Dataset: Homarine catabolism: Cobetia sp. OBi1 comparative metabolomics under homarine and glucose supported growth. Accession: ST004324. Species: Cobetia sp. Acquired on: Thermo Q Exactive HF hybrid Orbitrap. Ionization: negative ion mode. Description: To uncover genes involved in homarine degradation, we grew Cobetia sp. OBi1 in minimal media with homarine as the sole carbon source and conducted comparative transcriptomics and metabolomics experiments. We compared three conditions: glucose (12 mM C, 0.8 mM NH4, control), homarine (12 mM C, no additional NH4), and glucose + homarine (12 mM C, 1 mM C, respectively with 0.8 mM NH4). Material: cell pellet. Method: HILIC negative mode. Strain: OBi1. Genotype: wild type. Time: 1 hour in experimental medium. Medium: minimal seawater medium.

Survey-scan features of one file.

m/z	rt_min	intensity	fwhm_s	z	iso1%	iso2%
201.022	9.51	1.4e5	18	-	-	-
663.221	9.51	8.0e4	16	-	-	-
214.017	9.51	7.5e4	15	-	-	-
107.024	9.51	6.1e4	13	-	-	-
287.054	9.51	5.2e4	12	-	-	-
661.225	9.53	8.3e4	14	-	-	-
227.044	9.53	8.3e4	11	-	-	-
99.055	9.53	7.4e4	17	-	-	-
66.008	9.53	6.8e4	8	-	-	-
100.970	9.55	1.6e5	64	-	-	-
80.024	9.55	5.4e4	6	-	-	-
65.997	9.55	4.1e4	8	-	-	-
123.948	9.58	1.4e5	8	-	-	-
108.019	9.58	4.6e4	5	-	-	-
194.803	9.58	4.4e4	18	-	-	-
103.998	9.59	9.7e4	17	-	-	-
97.216	9.59	6.4e4	25	-	-	-
82.029	9.59	5.2e4	7	-	-	-
135.029	9.59	4.0e4	7	-	-	-
82.040	9.59	3.5e4	5	-	-	-
207.050	9.61	2.5e5	18	-	-	-
99.969	9.61	2.4e5	61	-	-	-
141.036	9.61	1.7e5	5	-	-	-
141.098	9.61	1.0e5	7	-	-	-
305.976	9.61	6.3e4	17	-	-	-
198.078	9.61	4.2e4	5	-	-	-
361.091	9.61	3.2e4	13	-	-	-
110.898	9.62	8.2e4	58	-	-	-
330.481	9.62	6.2e4	11	-	-	-
328.168	9.62	5.0e4	26	-	-	-
129.102	9.62	4.2e4	6	-	-	-
319.241	9.62	3.6e4	11	-	-	-
96.951	9.64	9.1e4	17	-	-	-
466.983	9.64	5.6e4	10	-	-	-
291.210	9.64	4.0e4	16	-	-	-
513.995	9.64	3.6e4	6	-	-	-
237.002	9.64	3.4e4	12	-	-	-
303.980	9.65	1.5e5	10	-	-	-
96.921	9.65	1.4e5	14	-	-	-
464.986	9.65	1.3e5	14	-	-	-
354.986	9.65	1.2e5	8	-	-	-
246.982	9.65	1.1e5	16	-	-	-
356.983	9.65	1.0e5	12	-	-	-
199.970	9.65	8.8e4	10	-	-	-
328.484	9.65	8.1e4	9	-	-	-
411.983	9.65	7.6e4	9	-	-	-
327.486	9.65	6.1e4	10	-	-	-
355.984	9.65	5.1e4	9	-	-	-
62.984	9.65	4.8e4	23	-	-	-
116.003	9.65	4.7e4	13	-	-	-
458.995	9.65	4.2e4	7	-	-	-
157.097	9.65	3.3e4	14	-	-	-
473.282	9.65	3.1e4	29	-	-	-
167.020	9.67	1.4e5	16	-	-	-
299.985	9.67	7.7e4	17	-	-	-
176.952	9.67	6.0e4	8	-	-	-
224.007	9.67	2.9e4	6	-	-	-
125.945	9.68	2.8e5	7	-	-	-
108.919	9.68	1.8e5	9	-	-	-
91.966	9.68	1.0e5	10	-	-	-
252.973	9.68	5.1e4	11	-	-	-
331.480	9.68	5.0e4	7	-	-	-
182.002	9.68	4.0e4	8	-	-	-
180.946	9.68	3.3e4	7	-	-	-
114.925	9.68	3.1e4	12	-	-	-
196.801	9.68	2.9e4	7	-	-	-
123.948	9.70	2.9e5	9	-	-	-
225.017	9.70	1.7e5	15	-	-	-
462.989	9.70	1.5e5	11	-	-	-
250.976	9.70	1.5e5	15	-	-	-
106.922	9.70	1.4e5	13	-	-	-
460.992	9.70	1.0e5	10	-	-	-
329.483	9.70	8.6e4	8	-	-	-
409.986	9.70	7.8e4	12	-	-	-
178.949	9.70	5.9e4	10	-	-	-
407.989	9.70	5.2e4	10	-	-	-
110.916	9.70	5.0e4	13	-	-	-
183.999	9.70	3.6e4	10	-	-	-
112.984	9.72	1.8e5	65	-	-	-
127.942	9.72	1.0e5	9	-	-	-
252.941	9.72	8.1e4	16	-	-	-
217.119	9.72	6.0e4	15	-	-	-
172.007	9.72	4.9e4	21	-	-	-
358.980	9.72	4.8e4	8	-	-	-
216.088	9.72	3.6e4	20	-	-	-
254.938	9.72	3.0e4	13	-	-	-
259.936	9.72	2.9e4	12	-	-	-
198.954	9.73	1.0e5	17	-	-	-
110.925	9.75	3.3e4	15	-	-	-
96.986	9.76	9.1e4	27	-	-	-
156.996	9.76	3.4e4	6	-	-	-
84.019	9.78	3.5e4	6	-	-	-
112.922	9.78	3.0e4	19	-	-	-
245.114	9.81	7.6e4	14	-	-	-
130.888	9.82	1.7e5	14	-	-	-
329.923	9.82	1.3e5	11	-	-	-
276.932	9.82	9.8e4	12	-	-	-
138.859	9.82	6.7e4	19	-	-	-
377.086	9.82	6.0e4	18	-	-	-
96.722	9.82	5.0e4	19	-	-	-
259.921	9.82	3.5e4	9	-	-	-
84.027	9.84	3.4e4	6	-	-	-
275.935	9.84	3.1e4	9	-	-	-
312.908	9.87	3.0e5	12	1	24	40
258.921	9.87	1.6e5	12	-	-	-
130.995	9.87	1.4e5	20	-	-	-
311.912	9.87	9.2e4	11	-	-	-
90.009	9.87	5.0e4	12	-	-	-
390.886	9.87	4.9e4	9	-	-	-
149.046	9.87	4.3e4	6	-	-	-
169.097	9.87	4.0e4	60	-	-	-
257.925	9.87	4.0e4	11	-	-	-
65.997	9.87	3.4e4	10	-	-	-
162.842	9.87	3.2e4	13	-	-	-
212.935	9.87	2.9e4	12	-	-	-
128.998	9.89	1.9e5	20	-	-	-
128.891	9.89	1.7e5	11	-	-	-
96.921	9.89	1.6e5	7	-	-	-
160.841	9.89	1.0e5	6	-	-	-
173.081	9.89	9.2e4	10	-	-	-
336.898	9.89	8.9e4	14	-	-	-
113.060	9.89	8.9e4	11	-	-	-
227.023	9.89	7.3e4	7	-	-	-
162.838	9.89	6.8e4	13	-	-	-
242.103	9.89	6.0e4	13	-	-	-
172.061	9.89	5.8e4	10	-	-	-
195.810	9.89	5.1e4	8	-	-	-
279.035	9.89	4.9e4	8	-	-	-
131.070	9.89	4.8e4	13	-	-	-
131.956	9.89	4.8e4	23	-	-	-
155.910	9.89	4.3e4	6	-	-	-
225.026	9.90	2.3e5	7	-	-	-
223.029	9.90	2.1e5	7	-	-	-
305.045	9.90	1.3e5	8	-	-	-
303.002	9.90	7.7e4	8	-	-	-
142.050	9.90	6.9e4	7	-	-	-
197.807	9.90	6.8e4	8	-	-	-
96.987	9.90	5.0e4	6	-	-	-
152.883	9.90	4.5e4	8	-	-	-
199.805	9.90	4.3e4	7	-	-	-
164.839	9.90	3.7e4	13	-	-	-
150.886	9.90	3.5e4	8	-	-	-
304.999	9.90	3.0e4	7	-	-	-
115.039	9.92	1.4e5	22	-	-	-
212.928	9.92	1.0e5	9	-	-	-
202.072	9.92	9.7e4	13	-	-	-
74.961	9.92	9.2e4	10	-	-	-
201.077	9.92	3.4e4	16	-	-	-
177.033	9.92	3.1e4	5	-	-	-
173.828	9.94	1.1e5	7	-	-	-
170.832	9.94	7.1e4	6	-	-	-
76.958	9.94	4.3e4	7	-	-	-
168.835	9.94	4.2e4	10	-	-	-
76.987	9.94	3.5e4	13	-	-	-
290.906	9.94	3.4e4	11	-	-	-
118.951	9.94	3.1e4	16	-	-	-
288.909	9.96	2.5e5	24	-	-	-
287.911	9.96	8.3e4	22	-	-	-
268.901	9.96	4.9e4	13	-	-	-
61.001	9.97	1.9e5	12	-	-	-
364.889	9.97	8.8e4	17	-	-	-
61.017	9.97	8.8e4	13	-	-	-
102.055	9.99	1.2e5	22	-	-	-
61.027	9.99	4.7e4	33	-	-	-
122.035	10.00	9.7e4	6	-	-	-
176.009	10.00	4.5e4	8	-	-	-
239.140	10.00	4.0e4	39	-	-	-
366.886	10.00	3.9e4	29	-	-	-
116.024	10.00	3.6e4	21	-	-	-
252.898	10.00	3.2e4	7	-	-	-
110.043	10.00	3.1e4	39	-	-	-
348.869	10.02	9.2e4	61	-	-	-
167.057	10.02	5.0e4	42	-	-	-
289.909	10.02	3.3e4	33	-	-	-
66.008	10.06	5.9e4	7	-	-	-
134.972	10.06	4.2e4	26	-	-	-
65.997	10.06	3.8e4	10	-	-	-
116.958	10.06	3.1e4	9	-	-	-
131.035	10.07	8.3e4	5	-	-	-
230.916	10.07	6.0e4	13	-	-	-
146.071	10.07	4.9e4	10	-	-	-
103.014	10.07	3.5e4	51	-	-	-
292.016	10.09	1.8e5	12	-	-	-
346.871	10.09	1.3e5	49	-	-	-
242.070	10.09	1.1e5	14	-	-	-
74.024	10.09	1.1e5	19	-	-	-
298.114	10.09	7.5e4	12	-	-	-
312.899	10.09	3.4e4	7	-	-	-
273.109	10.09	3.1e4	17	-	-	-
129.018	10.16	1.0e5	17	-	-	-
144.974	10.16	7.2e4	85	-	-	-
185.990	10.16	3.7e4	14	-	-	-
217.048	10.18	7.9e4	17	-	-	-
379.975	10.18	3.3e4	13	-	-	-
140.082	10.20	1.3e5	23	-	-	-
74.993	10.20	8.7e4	46	-	-	-
93.019	10.20	6.9e4	4	-	-	-
68.024	10.20	5.7e4	21	-	-	-
154.086	10.20	3.6e4	36	-	-	-
79.956	10.20	3.2e4	17	-	-	-
219.045	10.20	3.1e4	13	-	-	-
95.975	10.22	2.3e5	34	-	-	-
194.905	10.22	2.1e5	41	-	-	-
210.059	10.22	1.9e5	22	-	-	-
235.953	10.22	1.9e5	32	-	-	-
118.040	10.22	1.3e5	10	-	-	-
403.555	10.22	7.6e4	18	-	-	-
122.035	10.22	7.2e4	5	-	-	-
146.024	10.22	7.1e4	24	-	-	-
212.131	10.22	6.8e4	21	-	-	-
61.027	10.22	5.8e4	25	-	-	-
120.030	10.22	5.0e4	13	-	-	-
211.277	10.22	4.3e4	35	-	-	-
227.201	10.22	4.3e4	45	-	-	-
116.024	10.22	4.1e4	8	-	-	-
119.024	10.22	4.0e4	15	-	-	-
123.019	10.22	3.4e4	18	-	-	-
88.987	10.22	3.2e4	5	-	-	-
181.071	10.23	2.2e5	14	-	-	-
155.946	10.23	1.0e5	24	-	-	-
61.998	10.23	9.2e4	34	-	-	-
99.019	10.23	8.5e4	23	-	-	-
127.025	10.23	4.6e4	17	-	-	-
176.928	10.23	4.1e4	31	-	-	-
405.560	10.23	4.0e4	18	-	-	-
170.996	10.23	3.9e4	42	-	-	-
138.066	10.25	7.1e4	31	-	-	-
93.019	10.25	5.6e4	16	-	-	-
198.078	10.25	4.0e4	18	-	-	-
108.055	10.25	3.2e4	8	-	-	-
98.955	10.25	3.2e4	12	-	-	-
190.073	10.25	2.9e4	13	-	-	-
254.698	10.27	2.3e5	17	3	24	-
143.107	10.27	1.1e5	52	-	-	-
292.891	10.27	1.1e5	29	-	-	-
80.011	10.27	9.5e4	84	-	-	-
171.138	10.27	4.8e4	38	-	-	-
94.997	10.27	4.0e4	23	-	-	-
414.875	10.27	2.9e4	11	-	-	-
404.559	10.28	2.5e5	20	2	33	-
174.954	10.28	2.5e5	29	-	-	-
310.902	10.28	2.1e5	28	1	23	17
810.124	10.28	8.6e4	20	1	45	-
313.931	10.28	8.1e4	26	-	-	-
233.924	10.28	7.6e4	32	-	-	-
234.932	10.28	6.3e4	24	-	-	-
207.050	10.28	5.9e4	15	-	-	-
144.066	10.28	4.5e4	16	-	-	-
162.959	10.28	4.4e4	20	-	-	-
332.884	10.28	4.3e4	32	-	-	-
227.037	10.28	4.0e4	5	-	-	-
84.019	10.28	3.6e4	40	-	-	-
404.057	10.28	3.4e4	10	-	-	-
293.891	10.28	2.9e4	28	-	-	-
194.939	10.30	2.3e5	35	-	-	-
212.016	10.30	5.1e4	25	-	-	-
234.921	10.30	5.0e4	28	-	-	-
166.957	10.30	4.0e4	19	-	-	-
122.966	10.30	3.7e4	20	-	-	-
221.154	10.30	3.5e4	15	-	-	-
164.034	10.30	3.3e4	25	-	-	-
204.051	10.32	9.5e4	10	-	-	-
90.970	10.32	5.6e4	43	-	-	-
195.905	10.32	4.8e4	19	-	-	-
168.049	10.32	4.3e4	19	-	-	-
808.117	10.32	3.7e4	14	-	-	-
99.055	10.32	2.9e4	10	-	-	-
61.002	10.33	1.1e5	7	-	-	-
156.943	10.33	6.9e4	34	-	-	-
159.011	10.33	4.1e4	28	-	-	-
249.369	10.33	3.2e4	11	-	-	-
94.963	10.35	4.1e4	25	-	-	-
272.883	10.35	4.0e4	27	-	-	-
172.024	10.37	8.3e4	9	-	-	-
65.997	10.37	5.3e4	22	-	-	-
299.068	10.37	4.2e4	7	-	-	-
69.008	10.37	3.7e4	18	-	-	-
94.029	10.39	4.3e4	37	-	-	-
134.046	10.39	4.3e4	25	-	-	-
370.869	10.39	3.6e4	24	-	-	-
93.000	10.39	3.3e4	31	-	-	-
116.958	10.39	3.2e4	12	-	-	-
188.939	10.39	3.2e4	24	-	-	-
277.086	10.40	2.9e5	9	1	12	9
91.029	10.40	2.5e5	35	-	-	-
165.040	10.40	1.1e5	11	-	-	-
66.008	10.40	7.3e4	22	-	-	-
189.077	10.40	6.6e4	28	-	-	-
321.049	10.40	6.0e4	12	-	-	-
108.019	10.40	5.8e4	7	-	-	-
187.061	10.40	4.4e4	47	-	-	-
214.832	10.40	3.9e4	27	-	-	-
146.071	10.40	3.6e4	24	-	-	-
160.051	10.40	3.0e4	12	-	-	-
148.990	10.42	6.4e4	14	-	-	-
341.109	10.42	5.6e4	28	-	-	-
243.055	10.42	3.9e4	12	-	-	-
84.989	10.42	3.1e4	11	-	-	-
112.039	10.42	2.9e4	18	-	-	-
298.989	10.44	1.3e5	13	-	-	-
235.121	10.44	4.1e4	33	-	-	-
129.029	10.44	4.0e4	27	-	-	-
117.927	10.45	6.0e4	41	-	-	-
221.154	10.45	3.1e4	11	-	-	-
118.979	10.47	1.0e5	14	-	-	-
122.024	10.47	4.0e4	47	-	-	-
97.028	10.47	3.6e4	18	-	-	-
141.016	10.49	1.1e5	12	-	-	-
239.022	10.49	7.1e4	15	-	-	-
317.000	10.49	6.9e4	14	-	-	-
221.012	10.49	4.3e4	11	-	-	-
136.862	10.49	4.2e4	6	-	-	-
367.105	10.49	3.6e4	9	-	-	-
121.051	10.50	1.2e5	4	-	-	-
366.164	10.50	5.7e4	11	-	-	-
99.044	10.50	4.1e4	39	-	-	-
102.027	10.50	3.8e4	16	-	-	-
108.055	10.50	3.6e4	14	-	-	-
142.995	10.50	3.2e4	8	-	-	-
95.013	10.52	6.7e4	13	-	-	-
65.013	10.54	2.5e5	6	-	-	-
361.007	10.54	7.1e4	17	-	-	-
153.016	10.54	7.0e4	15	-	-	-
259.093	10.54	5.1e4	9	-	-	-
381.101	10.54	3.9e4	6	-	-	-
214.832	10.56	3.5e4	9	-	-	-
646.258	10.57	4.6e4	7	-	-	-
88.987	10.57	3.4e4	18	-	-	-
193.013	10.57	2.9e4	7	-	-	-
441.037	10.59	1.9e5	6	-	-	-
377.002	10.59	1.0e5	6	-	-	-
369.016	10.59	9.6e4	5	-	-	-
229.002	10.59	5.5e4	10	-	-	-
123.008	10.59	3.4e4	57	-	-	-
299.024	10.60	7.0e4	8	-	-	-
98.955	10.60	3.2e4	5	-	-	-
111.008	10.60	3.1e4	7	-	-	-
383.100	10.62	1.7e5	8	-	-	-
129.018	10.62	9.6e4	18	-	-	-
375.114	10.62	9.3e4	7	-	-	-
485.112	10.62	9.0e4	7	-	-	-
448.139	10.62	7.9e4	6	-	-	-
67.029	10.62	7.7e4	16	-	-	-
103.998	10.62	6.0e4	36	-	-	-
505.141	10.64	7.8e4	6	-	-	-
177.040	10.64	6.5e4	13	-	-	-
313.892	10.64	3.9e4	5	-	-	-
163.062	10.65	1.4e5	8	-	-	-
107.037	10.65	4.5e4	10	-	-	-
115.014	10.65	4.4e4	7	-	-	-
206.163	10.65	3.7e4	46	-	-	-
61.036	10.69	9.8e4	23	-	-	-
290.058	10.69	9.1e4	16	-	-	-
131.034	10.70	2.0e5	7	-	-	-
130.040	10.70	2.0e5	6	-	-	-
118.040	10.70	1.8e5	7	-	-	-
105.045	10.70	1.8e5	8	-	-	-
171.067	10.70	1.6e5	7	-	-	-
157.051	10.70	1.6e5	6	-	-	-
186.078	10.70	1.4e5	5	-	-	-
129.066	10.70	1.2e5	10	-	-	-
159.066	10.70	1.2e5	7	-	-	-
122.035	10.70	1.1e5	7	-	-	-
121.051	10.70	1.1e5	8	-	-	-
133.051	10.70	1.1e5	9	-	-	-
162.066	10.70	8.8e4	9	-	-	-
159.077	10.72	1.6e5	11	-	-	-
470.120	10.72	1.5e5	13	-	-	-
227.036	10.72	1.1e5	16	-	-	-
124.050	10.72	9.8e4	7	-	-	-
61.027	10.72	9.0e4	21	-	-	-
91.039	10.72	6.2e4	11	-	-	-
94.962	10.72	4.8e4	39	-	-	-
125.899	10.73	2.4e5	89	-	-	-
538.159	10.73	1.8e5	9	-	-	-
223.739	10.73	1.7e5	14	-	-	-
305.028	10.73	9.6e4	8	-	-	-
238.065	10.73	8.3e4	24	-	-	-
83.013	10.73	6.7e4	35	-	-	-
61.115	10.75	2.7e5	19	-	-	-
509.091	10.75	2.0e5	9	-	-	-
268.205	10.75	1.6e5	9	-	-	-
223.082	10.75	6.3e4	7	-	-	-
61.998	10.76	1.9e5	11	-	-	-
119.034	10.76	1.6e5	21	-	-	-
366.997	10.76	1.5e5	15	-	-	-
173.045	10.76	1.5e5	15	-	-	-
114.935	10.78	2.9e5	58	-	-	-
265.946	10.78	1.7e5	10	-	-	-
223.732	10.78	1.2e5	14	-	-	-
543.137	10.78	1.1e5	11	-	-	-
330.068	10.78	1.1e5	17	-	-	-
664.117	10.78	1.0e5	10	-	-	-
157.011	10.78	9.9e4	21	-	-	-
139.937	10.78	7.1e4	10	-	-	-
289.044	10.78	6.3e4	12	-	-	-
103.039	10.78	6.2e4	81	-	-	-
125.035	10.79	1.1e5	20	-	-	-
101.071	10.79	1.1e5	11	-	-	-
117.091	10.79	4.2e4	44	-	-	-
